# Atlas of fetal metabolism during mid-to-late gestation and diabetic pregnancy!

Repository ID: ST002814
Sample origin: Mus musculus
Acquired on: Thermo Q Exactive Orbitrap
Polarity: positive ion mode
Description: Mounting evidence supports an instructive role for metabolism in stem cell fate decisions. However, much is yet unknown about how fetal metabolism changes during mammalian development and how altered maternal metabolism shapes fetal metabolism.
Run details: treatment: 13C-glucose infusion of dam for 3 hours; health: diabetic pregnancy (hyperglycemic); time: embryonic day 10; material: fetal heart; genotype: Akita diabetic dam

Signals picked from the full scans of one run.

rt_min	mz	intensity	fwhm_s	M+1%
8.46	249.9984	1.8e4	13	-
8.46	229.1541	1.7e4	45	-
8.46	168.0687	1.4e4	42	-
8.46	224.1279	1.3e4	422	-
8.46	173.1167	1.2e4	568	-
8.52	423.0777	2.2e5	16	-
8.52	234.0245	2.1e5	20	-
8.52	325.0422	1.2e5	20	25
8.52	198.0396	9.1e4	23	-
8.52	395.1080	7.7e4	16	-
8.52	216.0140	7.5e4	20	-
8.52	630.0692	6.4e4	20	34
8.52	445.0596	5.7e4	13	-
8.52	290.0196	4.6e4	16	-
8.52	260.0525	4.5e4	20	-
8.52	213.0397	3.7e4	16	-
8.52	342.0688	3.2e4	20	-
8.52	252.1436	2.9e4	581	-
8.52	342.2011	2.4e4	26	-
8.52	367.1115	2.3e4	13	-
8.52	401.2464	2.1e4	52	-
8.52	317.0646	2.1e4	16	-
8.52	536.0782	2.1e4	13	-
8.52	237.9956	1.8e4	13	-
8.52	225.1226	1.2e4	26	-
8.52	81.0452	1.1e4	252	-
8.57	192.0321	3.2e5	26	10
8.57	423.1297	2.6e5	16	13
8.57	380.1224	2.0e5	16	20
8.57	625.1139	1.8e5	20	36
8.57	212.1262	1.7e5	26	-
8.57	212.0864	1.6e5	35	-
8.57	610.0939	1.6e5	20	-
8.57	212.0840	1.5e5	39	-
8.57	614.1073	1.3e5	20	38
8.57	191.0659	1.2e5	16	-
8.57	611.0973	1.2e5	20	-
8.57	139.0177	8.8e4	55	-
8.57	188.1755	8.2e4	70	-
8.57	612.1006	8.0e4	20	-
8.57	613.1041	7.4e4	20	-
8.57	152.0551	6.9e4	16	-
8.57	195.0424	6.4e4	23	-
8.57	212.0809	6.3e4	45	-
8.57	631.1342	6.1e4	16	28
8.57	627.1205	6.0e4	20	-
8.57	819.1227	5.6e4	13	42
8.57	628.1240	4.9e4	20	63
8.57	182.0657	4.8e4	16	-
8.57	185.0554	4.8e4	49	-
8.57	212.0750	4.7e4	29	-
8.57	615.1526	4.6e4	20	-
8.57	616.1143	4.3e4	20	55
8.57	212.0658	3.6e4	26	-
8.57	272.0870	3.0e4	23	-
8.57	146.0267	2.3e4	26	-
8.57	212.0692	2.3e4	29	-
8.57	174.0151	2.2e4	16	-
8.57	262.1283	2.2e4	20	-
8.57	422.0345	2.1e4	13	-
8.57	234.1078	2.0e4	13	-
8.57	224.1853	1.9e4	581	-
8.57	636.0888	1.9e4	16	-
8.57	618.1622	1.8e4	13	-
8.57	432.2366	1.6e4	207	-
8.57	194.1020	1.2e4	36	-
8.57	185.1169	1.1e4	62	-
8.57	370.2327	1.1e4	36	-
8.62	235.0919	2.1e5	20	14
8.62	428.0356	7.5e4	29	-
8.62	164.0667	5.9e4	61	-
8.62	263.0074	5.8e4	16	-
8.62	171.0049	5.4e4	16	-
8.62	280.0339	3.4e4	19	-
8.62	212.1112	2.9e4	42	-
8.62	324.1280	2.9e4	16	-
8.62	180.0442	2.7e4	45	-
8.62	188.0315	2.6e4	16	-
8.62	515.1466	2.2e4	13	-
8.62	175.0823	1.8e4	20	-
8.62	165.1132	1.7e4	224	-
8.62	177.0544	1.1e4	52	-
8.68	353.0611	2.4e5	13	-
8.68	212.1294	1.7e5	32	-
8.68	325.0916	7.2e4	13	-
8.68	161.1281	6.3e4	13	-
8.68	375.0430	6.0e4	13	-
8.68	749.1060	5.6e4	13	-
8.68	382.1993	4.5e4	45	-
8.68	327.0075	4.3e4	26	-
8.68	241.0486	2.0e4	16	-
8.68	142.0049	1.9e4	16	-
8.68	611.2314	1.8e4	13	-
8.68	330.1479	1.6e4	13	-
8.68	151.0863	9.0e3	325	-
8.68	84.0813	8.3e3	39	-
8.73	164.0080	3.6e5	16	-
8.73	353.1131	3.6e5	13	-
8.73	217.1541	3.0e5	16	11
8.73	305.0265	2.1e5	13	-
8.73	159.1124	8.3e4	86	-
8.73	122.0812	7.5e4	58	-
8.73	382.1331	4.9e4	23	-
8.73	422.1228	4.3e4	23	-
8.73	219.1445	3.7e4	13	-
8.73	141.9805	3.2e4	19	-
8.73	204.1341	2.2e4	13	-
8.73	147.1125	2.0e4	16	-
8.73	186.1597	1.9e4	16	-
8.73	144.1017	1.8e4	172	-
8.73	76.0762	1.3e4	13	-
8.73	257.1684	1.3e4	36	-
8.73	191.1639	9.9e3	467	-
8.79	338.0849	3.3e5	39	12
8.79	169.0241	2.5e5	16	-
8.79	262.1026	1.7e5	16	-
8.79	186.0506	1.0e5	16	-
8.79	223.0916	8.0e4	19	-
8.79	212.1769	7.0e4	16	-
8.79	205.0346	6.8e4	16	-
8.79	276.1546	4.7e4	19	-
8.79	268.1020	4.0e4	23	-
8.79	212.0092	3.6e4	29	-
8.79	179.9819	3.5e4	13	-
8.79	136.0967	2.9e4	23	-
8.79	201.0502	2.8e4	10	-
8.79	190.0495	2.7e4	548	-
8.79	176.0915	2.2e4	261	-
8.79	284.0969	2.2e4	16	-
8.79	143.0233	2.1e4	16	-
8.79	202.0818	1.9e4	16	-
8.79	235.0345	1.7e4	82	-
8.79	173.1646	1.4e4	20	-
8.79	202.1068	1.1e4	349	-
8.84	459.9012	2.2e5	13	-
8.84	204.0863	2.0e5	13	15
8.84	144.9819	9.1e4	254	-
8.84	221.0763	6.3e4	16	-
8.84	142.0076	5.1e4	16	-
8.84	240.0024	5.0e4	13	-
8.84	229.1120	4.5e4	19	-
8.84	210.1065	4.4e4	26	-
8.84	142.0205	4.4e4	16	-
8.84	481.8829	4.3e4	10	-
8.84	234.0395	4.3e4	16	-
8.84	142.0320	4.2e4	13	-
8.84	140.0340	3.4e4	16	-
8.84	142.0310	3.3e4	16	-
8.84	206.0661	2.6e4	108	-
8.84	193.0129	2.2e4	13	-
8.84	341.0952	1.9e4	32	-
8.84	138.0548	1.8e4	33	-
8.84	192.0499	1.5e4	16	-
8.84	392.1107	1.4e4	16	-
8.84	197.0554	1.4e4	46	-
8.84	248.0867	1.4e4	16	-
8.84	714.1508	1.0e4	59	-
8.84	261.0497	9.0e3	20	-
8.84	218.0651	8.9e3	13	-
8.90	176.0551	7.1e4	20	-
8.90	203.0062	4.5e4	52	-
8.90	349.0533	4.1e4	16	-
8.90	218.9837	4.0e4	90	-
8.90	210.0606	3.4e4	16	-
8.90	180.0500	2.1e4	13	-
8.90	158.0445	2.1e4	16	-
8.90	260.0099	1.8e4	87	-
8.90	231.0261	1.7e4	22	-
8.90	137.0455	1.3e4	13	-
8.90	226.0339	1.2e4	13	-
8.95	200.0186	8.3e4	23	-
8.95	335.0726	6.7e4	19	-
8.95	507.9171	4.2e4	26	-
8.95	248.0522	2.8e4	23	-
8.95	316.9601	2.6e4	23	-
8.95	300.9826	2.4e4	23	-
8.95	357.9328	2.3e4	23	-
8.95	213.0152	2.2e4	26	-
8.95	703.8701	1.9e4	23	-
8.95	504.3222	1.8e4	26	-
8.95	304.0782	1.7e4	16	-
8.95	288.2887	1.4e4	29	-
8.95	522.2013	1.3e4	26	-
8.95	97.0288	1.2e4	16	-
8.95	298.2732	1.0e4	23	-
8.95	686.8437	9.0e3	16	-
8.95	182.0084	8.5e3	16	-
9.00	116.0108	2.7e5	26	-
9.00	324.0581	8.2e4	23	14
9.00	294.9371	8.1e4	26	-
9.00	392.9135	6.8e4	26	-
9.00	409.9402	4.0e4	26	-
9.00	311.9634	3.3e4	26	-
9.00	490.8905	3.0e4	26	-
9.00	213.9872	2.6e4	26	-
9.00	605.8934	2.2e4	26	-
9.00	588.8667	2.1e4	26	-
9.00	198.9651	2.0e4	20	-
9.00	801.8476	1.6e4	23	-
9.00	899.8230	1.1e4	23	-
9.00	224.0550	8.0e3	16	-
9.06	239.9243	9.6e4	23	-
9.06	319.8903	9.2e4	20	-
9.06	135.0665	4.9e4	169	-
9.06	141.9478	3.0e4	20	-
9.06	320.8743	2.5e4	20	-
9.06	399.8564	2.3e4	20	-
9.06	697.2146	1.6e4	20	-
9.06	240.9080	1.4e4	16	-
9.06	349.1101	1.3e4	13	-
9.06	221.9139	1.2e4	16	-
9.06	112.0507	1.0e4	16	-
9.06	400.8403	9.8e3	13	-
9.06	98.9738	9.5e3	13	-
9.06	196.9307	9.5e3	13	-
9.06	196.9513	9.2e3	16	-
9.11	400.8995	5.7e4	33	-
9.11	116.1071	3.6e4	62	-
9.11	218.1240	1.7e4	23	-
9.11	260.0524	1.3e4	16	-
9.11	450.0765	8.3e3	13	-
9.11	404.8116	7.9e3	13	-
9.11	636.7572	7.9e3	16	-
9.16	416.8592	3.7e5	33	4
9.16	433.8858	2.5e5	36	6
9.16	447.0665	1.4e5	20	16
9.16	514.8361	6.3e4	36	-
9.16	174.0395	5.3e4	23	-
9.16	366.0798	5.1e4	26	-
9.16	198.0968	5.0e4	27	-
9.16	173.9853	3.5e4	20	-
9.16	324.8456	2.4e4	26	-
9.16	653.7847	2.1e4	26	-
9.16	612.8121	1.3e4	30	-
9.22	243.0258	6.7e4	23	26
9.22	120.9661	6.3e4	43	-
9.22	240.1701	3.3e4	30	-
9.22	246.0359	3.0e4	23	-
9.22	161.9924	2.9e4	40	-
9.22	171.0397	2.6e4	23	-
9.22	658.7398	2.2e4	26	-
9.22	220.1172	1.7e4	13	-
9.22	454.8149	1.5e4	33	-
9.22	399.9031	1.5e4	30	-
9.22	434.3330	8.4e3	30	-
9.22	279.1008	7.9e3	27	-
9.22	253.1793	6.6e3	20	-
9.28	438.8412	2.2e5	26	6
9.28	191.0659	1.8e5	17	11
9.28	261.0364	1.0e5	20	27
9.28	212.0134	1.0e5	20	-
9.28	414.8828	1.0e5	53	15
9.28	218.9424	9.3e4	30	-
9.28	414.8957	6.1e4	30	-
9.28	531.8627	6.0e4	40	-
9.28	336.8931	5.9e4	49	-
9.28	528.8373	5.1e4	53	-
9.28	267.0562	5.0e4	20	-
9.28	278.9844	4.4e4	23	-
9.28	264.0465	3.5e4	17	-
9.28	249.0457	3.3e4	23	-
9.28	227.2223	3.2e4	43	-
9.28	626.8141	2.8e4	46	-
9.28	629.8392	2.5e4	40	-
9.28	225.0503	2.2e4	49	-
9.28	264.1436	1.9e4	33	-
9.28	281.0728	1.5e4	20	-
9.28	279.0662	1.5e4	20	-
9.28	654.7680	1.3e4	33	-
9.28	280.0697	1.1e4	20	-
9.28	422.8814	1.0e4	14	-
9.28	297.1588	7.9e3	40	-
9.28	239.1484	7.7e3	26	-
9.28	210.1122	7.6e3	23	-
9.34	184.0351	1.3e5	27	-
9.34	171.0051	1.0e5	20	-
9.34	90.0918	5.4e4	43	-
9.34	430.8605	5.0e4	73	-
9.34	353.9196	4.9e4	43	-
9.34	296.0109	3.9e4	23	-
9.34	174.0152	3.8e4	20	-
9.34	188.0315	3.8e4	17	-
9.34	212.0731	3.4e4	43	-
9.34	460.8230	3.4e4	30	-
9.34	192.9872	3.3e4	17	-
9.34	337.1147	3.0e4	53	-
9.34	212.1150	3.0e4	43	-
9.34	536.8182	2.9e4	27	-
9.34	201.0615	2.4e4	20	-
9.34	276.0463	1.8e4	13	-
9.34	213.0481	1.6e4	13	-
9.34	634.7949	1.6e4	27	-
9.34	484.1153	1.5e4	13	-
9.34	178.0583	1.5e4	54	-
9.34	191.0418	1.5e4	13	-
9.34	558.8005	1.3e4	20	-
9.34	284.0219	1.2e4	14	-
9.34	316.9186	1.0e4	20	-
9.34	200.1835	7.3e3	26	-
9.39	408.1061	1.4e5	20	22
9.39	273.0363	8.1e4	20	25
9.39	212.1314	7.7e4	27	-
9.39	291.0468	6.0e4	20	-
9.39	313.0286	4.8e4	17	-
9.39	411.1161	4.0e4	20	-
9.39	248.1120	2.5e4	23	-
9.39	308.0742	2.4e4	13	-
9.39	172.0965	2.3e4	571	-
9.39	212.1210	2.1e4	27	-
9.39	296.1121	1.7e4	33	-
9.39	202.1437	1.6e4	73	-
9.39	198.0509	1.1e4	20	-
9.39	224.0297	1.1e4	43	-
9.39	195.0647	1.0e4	539	-
9.39	213.0633	1.0e4	67	-
9.39	118.0723	9.6e3	209	-
9.39	271.2260	8.8e3	526	-
9.39	223.0345	8.7e3	13	-
9.39	206.1389	7.5e3	119	-
9.44	226.0552	1.8e5	30	8
9.44	291.1291	5.3e4	17	-
9.44	436.8776	5.0e4	54	-
9.44	278.0183	4.1e4	20	-
9.44	375.9947	3.3e4	20	-
9.44	198.0272	3.3e4	13	-
9.44	162.0394	3.2e4	20	-
9.44	209.9925	3.2e4	17	-
9.44	404.1112	3.1e4	20	-
9.44	186.0158	2.7e4	20	-
9.44	534.8554	2.2e4	33	-
9.44	193.1331	2.2e4	312	-
9.44	160.0350	2.2e4	16	-
9.44	205.1180	1.9e4	20	-
9.44	244.1171	1.9e4	116	-
9.44	380.9501	1.9e4	13	-
9.44	273.0474	1.7e4	13	-
9.44	340.1809	1.7e4	13	-
9.44	235.1169	1.5e4	571	-
9.44	256.8983	1.4e4	64	-
9.44	408.0181	1.3e4	13	-
9.44	183.1014	1.1e4	255	-
9.44	158.0961	1.1e4	504	-
9.44	251.0292	1.1e4	26	-
9.44	264.1585	1.0e4	361	-
9.44	217.0452	1.0e4	23	-
9.44	180.1016	1.0e4	191	-
9.44	384.2198	9.9e3	166	-
9.44	92.0710	9.9e3	159	-
9.44	118.1003	9.7e3	289	-
9.44	656.7757	9.6e3	20	-
9.44	209.0553	9.2e3	30	-
9.44	153.0907	8.9e3	539	-
9.50	584.0874	1.3e5	20	42
9.50	337.1707	8.3e4	20	37
9.50	405.0084	8.2e4	20	23
9.50	590.1076	7.5e4	20	33
9.50	199.0341	6.2e4	33	-
9.50	587.0973	5.7e4	20	60
9.50	343.1910	5.1e4	20	-
9.50	586.0938	5.1e4	20	-
9.50	185.0190	4.8e4	20	-
9.50	231.0106	4.3e4	37	-
9.50	228.1226	4.3e4	175	-
9.50	222.0604	4.2e4	20	-
9.50	589.1039	3.7e4	20	-
9.50	171.0286	3.2e4	20	-
9.50	420.1058	3.2e4	20	-
9.50	589.0425	3.0e4	16	57
9.50	665.0374	2.6e4	20	-
9.50	205.1544	2.5e4	16	-
9.50	240.0707	2.4e4	16	-
9.50	315.1850	2.4e4	23	-
9.50	502.9849	1.9e4	16	-
9.50	208.0352	1.9e4	30	-
9.50	595.0626	1.7e4	16	-
9.50	671.0574	1.6e4	13	-
9.50	668.0467	1.5e4	13	-
9.50	198.1120	1.5e4	169	-
9.50	295.1492	1.4e4	27	-
9.50	87.0921	1.3e4	16	-
9.50	684.2536	1.2e4	40	-
9.50	186.1234	1.2e4	460	-
9.50	262.1433	1.1e4	76	-
9.50	290.2680	1.0e4	529	-
9.50	242.1572	1.0e4	260	-
9.50	299.2573	9.8e3	66	-
9.50	169.0857	9.6e3	202	-
9.50	649.9281	9.3e3	16	-
9.50	189.1482	9.1e3	256	-
9.50	425.0447	9.0e3	13	-
9.55	427.0941	2.0e5	20	17
9.55	212.1283	1.5e5	50	-
9.55	422.0349	6.2e4	23	25
9.55	358.8750	4.5e4	51	-
9.55	183.0287	4.5e4	23	-
9.55	165.0180	3.4e4	23	-
9.55	449.0758	2.6e4	20	-
9.55	436.8647	2.5e4	64	-
9.55	246.1330	2.1e4	210	-
9.55	143.0813	1.8e4	496	-
